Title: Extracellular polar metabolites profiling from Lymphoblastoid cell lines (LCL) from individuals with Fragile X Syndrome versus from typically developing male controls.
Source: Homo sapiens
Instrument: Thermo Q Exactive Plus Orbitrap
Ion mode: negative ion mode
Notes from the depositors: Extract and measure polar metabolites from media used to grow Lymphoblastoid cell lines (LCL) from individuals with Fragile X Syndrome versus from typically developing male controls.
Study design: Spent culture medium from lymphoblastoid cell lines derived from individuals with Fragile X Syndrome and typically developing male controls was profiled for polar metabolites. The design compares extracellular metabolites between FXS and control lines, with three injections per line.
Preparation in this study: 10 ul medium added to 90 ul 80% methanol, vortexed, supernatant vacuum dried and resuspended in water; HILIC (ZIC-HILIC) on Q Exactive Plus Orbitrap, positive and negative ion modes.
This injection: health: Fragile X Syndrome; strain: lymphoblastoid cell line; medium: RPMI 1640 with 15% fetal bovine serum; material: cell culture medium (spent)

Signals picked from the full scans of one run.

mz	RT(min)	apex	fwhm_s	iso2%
134.912	2.71	5.7e4	22	-
92.994	2.71	5.4e4	15	-
215.057	2.71	5.4e4	17	-
82.953	2.71	5.0e4	32	-
71.012	2.71	4.9e4	22	-
99.007	2.71	4.5e4	15	-
151.039	2.71	4.4e4	12	-
76.003	2.73	3.0e5	19	-
117.020	2.73	2.3e5	13	-
115.014	2.73	1.3e5	20	-
94.040	2.73	1.3e5	17	-
100.998	2.73	1.2e5	10	-
118.003	2.73	1.2e5	30	-
218.068	2.73	1.2e5	9	-
84.019	2.73	1.1e5	23	-
93.044	2.73	1.1e5	19	-
187.098	2.73	1.0e5	62	-
97.003	2.73	1.0e5	13	-
244.084	2.73	9.5e4	3	-
207.088	2.73	9.5e4	6	-
174.041	2.73	9.0e4	15	-
178.072	2.73	9.0e4	20	-
151.070	2.73	8.5e4	25	-
123.030	2.73	8.2e4	28	-
214.109	2.73	8.0e4	16	-
164.065	2.73	7.9e4	16	-
190.061	2.73	7.9e4	38	-
249.089	2.73	7.9e4	5	-
187.081	2.73	7.8e4	42	-
240.100	2.73	7.7e4	4	-
234.099	2.73	7.4e4	4	-
227.068	2.73	7.3e4	8	-
112.998	2.73	7.2e4	89	-
168.040	2.73	7.1e4	10	-
170.071	2.73	7.1e4	12	-
246.099	2.73	7.0e4	7	-
239.068	2.73	7.0e4	4	-
231.100	2.73	6.9e4	4	-
122.054	2.73	6.7e4	19	-
217.084	2.73	6.7e4	19	-
180.041	2.73	6.4e4	35	-
125.071	2.73	6.4e4	38	-
215.068	2.73	6.4e4	20	-
189.089	2.73	6.3e4	48	-
72.008	2.73	6.1e4	38	-
131.060	2.73	6.0e4	12	-
216.052	2.73	5.5e4	6	-
174.030	2.73	5.3e4	9	-
176.093	2.73	5.3e4	10	-
127.075	2.73	5.2e4	7	-
199.081	2.73	5.2e4	19	-
270.111	2.73	5.1e4	9	-
93.027	2.73	5.1e4	6	-
175.098	2.73	5.1e4	6	-
117.033	2.73	5.0e4	13	-
256.084	2.73	4.8e4	9	-
229.072	2.73	4.6e4	4	-
245.115	2.73	4.4e4	6	-
221.067	2.73	4.3e4	9	-
201.041	2.73	4.3e4	7	-
371.059	2.76	3.2e5	13	2
165.978	2.76	8.5e4	9	-
220.065	2.76	8.3e4	35	-
107.037	2.78	1.2e5	9	-
219.175	2.78	5.7e4	20	-
277.044	2.79	5.3e4	31	-
193.069	2.83	3.2e5	35	-
117.020	2.83	2.1e5	7	-
167.057	2.83	7.7e4	23	-
146.046	2.83	7.5e4	23	-
163.069	2.83	5.1e4	15	-
124.059	2.83	5.0e4	7	-
76.987	2.83	4.6e4	9	-
104.024	2.86	1.3e5	19	-
119.035	2.86	7.6e4	31	-
126.030	2.86	5.9e4	10	-
168.077	2.86	5.4e4	6	-
84.044	2.86	5.4e4	17	-
155.082	2.86	4.9e4	9	-
137.054	2.86	4.7e4	12	-
123.044	2.86	4.5e4	25	-
115.920	2.88	4.6e4	12	-
117.020	2.93	1.8e5	6	-
209.045	2.93	5.8e4	28	-
170.071	2.93	5.3e4	6	-
231.088	2.93	4.9e4	6	-
98.948	2.95	6.6e4	6	-
115.039	2.98	2.4e5	28	-
263.029	2.98	6.1e4	16	-
94.037	2.98	5.1e4	28	-
216.052	2.98	4.7e4	12	-
249.078	2.98	4.6e4	7	-
226.092	2.98	4.4e4	7	-
74.023	3.00	2.8e5	19	-
134.912	3.00	6.1e4	16	-
185.117	3.00	5.6e4	13	-
117.019	3.02	2.2e5	7	-
204.124	3.02	7.7e4	19	-
178.072	3.02	7.1e4	7	-
124.059	3.02	6.1e4	6	-
152.082	3.02	5.8e4	20	-
125.071	3.02	5.3e4	17	-
124.014	3.02	5.2e4	7	-
71.012	3.02	4.8e4	12	-
176.065	3.02	4.5e4	31	-
123.066	3.05	5.8e4	29	-
188.082	3.05	5.1e4	10	-
92.994	3.05	5.0e4	54	-
96.976	3.05	4.3e4	26	-
192.088	3.05	4.3e4	7	-
180.015	3.07	3.5e5	16	-
158.081	3.07	2.4e5	38	-
137.054	3.07	5.9e4	45	-
146.024	3.07	5.1e4	23	-
113.023	3.07	4.8e4	23	-
241.120	3.10	7.4e4	47	-
121.003	3.10	5.6e4	33	-
134.060	3.15	2.8e5	23	-
164.038	3.15	1.1e5	23	-
112.003	3.15	5.6e4	61	-
156.066	3.17	8.1e4	36	-
73.016	3.17	7.9e4	84	-
96.044	3.17	5.9e4	58	-
148.070	3.17	5.0e4	7	-
119.048	3.17	4.7e4	7	-
72.992	3.17	4.5e4	28	-
206.068	3.17	4.5e4	10	-
92.013	3.17	4.4e4	6	-
117.020	3.19	2.1e5	12	-
188.035	3.19	1.3e5	20	-
126.018	3.19	8.2e4	23	-
190.061	3.19	7.9e4	9	-
181.051	3.19	6.6e4	29	-
452.096	3.19	6.3e4	19	-
124.058	3.19	5.4e4	6	-
214.109	3.19	5.4e4	7	-
186.041	3.19	5.3e4	6	-
163.050	3.19	5.2e4	9	-
208.062	3.19	5.0e4	12	-
215.104	3.19	4.9e4	7	-
139.061	3.19	4.6e4	6	-
168.040	3.19	4.6e4	12	-
79.955	3.19	4.3e4	6	-
224.057	3.19	4.3e4	12	-
135.011	3.22	1.7e5	15	-
190.054	3.22	1.1e5	28	-
356.048	3.22	9.7e4	14	-
415.023	3.22	7.1e4	19	-
215.068	3.22	5.5e4	7	-
164.057	3.22	5.2e4	16	-
124.014	3.22	5.0e4	7	-
188.082	3.22	4.9e4	7	-
375.031	3.22	2.3e5	17	-
438.027	3.22	1.3e5	16	-
398.034	3.22	1.3e5	16	-
352.041	3.24	3.5e5	17	-
729.088	3.24	1.9e5	12	-
144.045	3.24	1.1e5	15	-
277.976	3.24	1.0e5	19	-
198.513	3.24	9.9e4	17	-
109.003	3.24	6.1e4	7	-
220.083	3.24	5.7e4	6	-
99.055	3.24	4.4e4	10	-
452.975	3.24	4.3e4	12	-
242.013	3.27	7.2e4	10	-
79.956	3.27	4.3e4	7	-
180.033	3.29	8.1e4	17	-
110.999	3.29	6.9e4	104	-
136.891	3.29	6.4e4	25	-
162.892	3.29	4.9e4	7	-
123.044	3.32	5.6e4	9	-
174.022	3.34	1.0e5	20	-
117.054	3.36	3.5e5	30	-
257.078	3.36	6.6e4	19	-
423.123	3.36	5.9e4	20	-
151.070	3.36	5.1e4	19	-
117.020	3.39	2.2e5	13	-
94.040	3.39	9.2e4	15	-
219.088	3.39	7.8e4	15	-
100.998	3.39	7.2e4	26	-
109.003	3.39	7.1e4	23	-
123.066	3.39	6.9e4	15	-
126.030	3.39	6.8e4	29	-
180.041	3.39	6.1e4	32	-
135.944	3.39	5.8e4	41	-
142.050	3.39	5.5e4	15	-
124.014	3.39	5.5e4	12	-
139.061	3.39	5.5e4	7	-
76.987	3.39	5.4e4	7	-
168.041	3.39	5.2e4	30	-
148.070	3.39	5.2e4	10	-
217.109	3.39	5.0e4	10	-
199.098	3.39	4.9e4	15	-
127.014	3.39	4.6e4	16	-
215.057	3.39	4.5e4	30	-
179.093	3.39	4.3e4	6	-
208.062	3.39	4.3e4	12	-
174.041	3.41	6.3e4	13	-
155.082	3.41	5.7e4	35	-
102.055	3.41	5.2e4	49	-
124.990	3.41	4.6e4	7	-
194.056	3.41	4.4e4	26	-
170.071	3.41	4.2e4	9	-
136.998	3.44	8.2e4	19	-
284.081	3.44	6.4e4	14	-
103.998	3.44	5.1e4	39	-
176.038	3.46	1.6e5	25	-
144.065	3.46	1.2e5	23	-
328.152	3.46	9.6e4	37	-
199.081	3.46	5.4e4	16	-
164.065	3.46	5.2e4	13	-
140.034	3.46	4.7e4	7	-
146.046	3.49	1.0e5	10	-
189.067	3.49	9.8e4	32	-
106.043	3.49	7.8e4	20	-
122.024	3.49	7.8e4	120	-
134.054	3.49	7.0e4	51	-
214.109	3.49	6.5e4	10	-
197.057	3.49	6.3e4	46	-
178.072	3.49	6.2e4	33	-
124.059	3.49	6.1e4	12	-
183.974	3.49	5.9e4	12	-
176.093	3.49	5.8e4	25	-
96.044	3.49	5.6e4	59	-
72.992	3.49	5.1e4	17	-
113.023	3.49	5.0e4	17	-
192.077	3.49	5.0e4	15	-
217.084	3.49	5.0e4	17	-
124.039	3.49	4.9e4	35	-
379.143	3.49	4.6e4	31	-
175.025	3.49	4.3e4	16	-
256.095	3.49	4.2e4	12	-
139.075	3.51	6.1e4	15	-
122.966	3.53	5.0e4	30	-
74.992	3.53	4.8e4	6	-
167.979	3.56	3.5e5	12	-
134.912	3.56	7.5e4	32	-
123.044	3.56	5.9e4	15	-
252.957	3.58	4.7e4	9	-
267.091	3.61	1.2e5	32	-
136.998	3.61	9.9e4	23	-
92.013	3.61	4.8e4	12	-
83.032	3.61	4.5e4	7	-
139.061	3.61	4.3e4	10	-
121.003	3.65	5.3e4	12	-
117.020	3.68	1.9e5	10	-
135.038	3.68	6.4e4	42	-
219.088	3.68	6.0e4	25	-
122.054	3.68	4.9e4	16	-
76.987	3.68	4.4e4	7	-
227.997	3.70	9.2e4	14	-
100.998	3.70	7.2e4	23	-
174.041	3.70	6.7e4	23	-
123.066	3.70	5.7e4	7	-
149.082	3.70	5.5e4	7	-
130.991	3.70	4.6e4	6	-
87.044	3.73	3.0e5	32	-
194.045	3.73	2.6e5	13	-
133.991	3.73	5.9e4	19	-
134.054	3.73	5.5e4	19	-
217.084	3.73	4.6e4	20	-
255.992	3.75	6.4e4	9	-
193.061	3.75	5.1e4	20	-
236.980	3.78	9.7e4	13	-
106.043	3.78	8.1e4	23	-
192.077	3.78	6.3e4	9	-
125.071	3.78	6.2e4	32	-
92.013	3.78	5.8e4	9	-
148.070	3.78	4.4e4	7	-
176.065	3.78	4.3e4	9	-
177.022	3.80	4.1e5	17	-
178.046	3.80	7.7e4	14	-
187.081	3.80	7.1e4	46	-
106.037	3.80	6.8e4	23	-
126.055	3.80	5.9e4	30	-
181.051	3.80	5.6e4	22	-
146.024	3.80	5.1e4	38	-
151.070	3.80	5.0e4	13	-
162.055	3.80	4.5e4	12	-
199.081	3.80	4.4e4	6	-
188.082	3.80	4.4e4	17	-
215.105	3.80	4.3e4	7	-
74.992	3.80	4.3e4	16	-
107.060	3.80	4.2e4	13	-
267.992	3.80	1.1e5	13	-
150.055	3.82	4.0e5	14	-
212.002	3.82	9.1e4	13	-
213.051	3.82	8.5e4	16	-
176.071	3.82	6.0e4	19	-
164.034	3.82	5.8e4	13	-
149.071	3.82	5.5e4	35	-
204.033	3.82	5.0e4	9	-
345.126	3.83	1.4e5	10	-
138.055	3.85	1.2e5	25	-
71.012	3.85	5.0e4	51	-
92.994	3.87	4.4e4	17	-
281.089	3.88	7.3e4	19	-
352.106	3.90	6.9e4	32	-
162.892	3.90	4.7e4	9	-
166.050	3.92	2.4e5	20	-
118.926	3.92	6.6e4	115	-
122.054	3.92	4.9e4	12	-
188.046	3.92	4.7e4	10	-
257.078	3.94	7.1e4	18	-
115.920	3.94	5.3e4	38	-
126.030	3.94	5.0e4	12	-
131.060	3.94	4.9e4	30	-
199.081	3.94	4.5e4	10	-
117.020	3.97	1.7e5	13	-
255.089	3.97	1.7e5	21	-
168.041	3.97	5.1e4	6	-
158.060	3.97	4.4e4	13	-
170.072	3.97	4.3e4	13	-
181.994	3.99	6.4e4	10	-
92.928	3.99	5.5e4	42	-
320.074	3.99	5.5e4	13	-
195.067	3.99	5.0e4	23	-
143.915	3.99	4.6e4	25	-
199.098	3.99	4.5e4	22	-
242.013	4.02	2.1e5	13	-
179.034	4.02	8.7e4	14	-
252.088	4.02	6.8e4	25	-
136.039	4.02	6.2e4	26	-
113.023	4.02	5.9e4	41	-
123.044	4.02	5.5e4	17	-
135.944	4.02	5.0e4	9	-
134.912	4.02	4.4e4	25	-
186.040	4.06	1.2e5	20	-
142.050	4.09	6.3e4	22	-
211.061	4.11	1.0e5	16	-
164.057	4.11	6.1e4	7	-
219.175	4.11	6.0e4	80	-
103.998	4.11	5.4e4	27	-
179.988	4.11	4.9e4	9	-
80.010	4.11	4.9e4	27	-
192.048	4.14	6.0e4	35	-
164.115	4.14	4.5e4	16	-
227.997	4.16	1.9e5	13	-
114.055	4.16	6.1e4	122	-
195.905	4.19	1.3e5	88	-
404.165	4.19	4.7e4	35	-
72.008	4.19	4.5e4	14	-
157.076	4.21	1.4e5	29	-
100.998	4.21	1.0e5	10	-
84.019	4.21	7.6e4	16	-
73.016	4.21	6.4e4	26	-
76.987	4.21	6.4e4	6	-
231.006	4.21	6.0e4	7	-
155.045	4.21	5.9e4	12	-
126.055	4.21	5.8e4	12	-
115.002	4.21	5.8e4	12	-
107.060	4.21	5.6e4	10	-
216.052	4.21	5.0e4	6	-
109.003	4.21	4.8e4	16	-
72.992	4.21	4.3e4	6	-
204.052	4.21	4.3e4	6	-
83.032	4.21	4.2e4	7	-
389.091	4.21	6.7e4	20	-
355.074	4.21	5.1e4	28	-
333.092	4.23	1.7e5	26	-
84.044	4.23	4.6e4	7	-
395.066	4.23	4.6e4	60	-
162.892	4.23	4.5e4	9	-
433.017	4.26	1.6e5	16	-
197.057	4.26	6.8e4	19	-
190.073	4.28	4.0e5	29	-
134.060	4.28	3.8e5	19	-
135.030	4.28	3.3e5	29	-
249.063	4.28	3.0e5	13	-
228.089	4.28	2.9e5	9	-
117.020	4.28	2.8e5	23	-
135.066	4.28	2.3e5	94	-
237.089	4.28	2.3e5	9	-
104.016	4.28	2.3e5	17	-
188.093	4.28	2.1e5	49	-
241.084	4.28	1.6e5	9	-
182.046	4.28	1.6e5	30	-
172.051	4.28	1.6e5	26	-
185.046	4.28	1.5e5	29	-
227.105	4.28	1.5e5	9	-
226.073	4.28	1.4e5	13	-
229.084	4.28	1.4e5	26	-
242.105	4.28	1.4e5	17	-
251.105	4.28	1.3e5	14	-
193.072	4.28	1.3e5	35	-
187.073	4.28	1.3e5	29	-
252.100	4.28	1.2e5	13	-
232.084	4.28	1.1e5	9	-
144.019	4.28	1.1e5	13	-
264.100	4.28	1.1e5	10	-
267.100	4.28	1.0e5	3	-
230.068	4.28	1.0e5	17	-
220.084	4.28	9.8e4	4	-
146.046	4.28	9.8e4	30	-
215.068	4.28	9.8e4	27	-
278.116	4.28	9.7e4	9	-
253.121	4.28	9.6e4	3	-
195.067	4.28	9.5e4	17	-
222.078	4.28	9.3e4	3	-
122.054	4.28	9.2e4	19	-
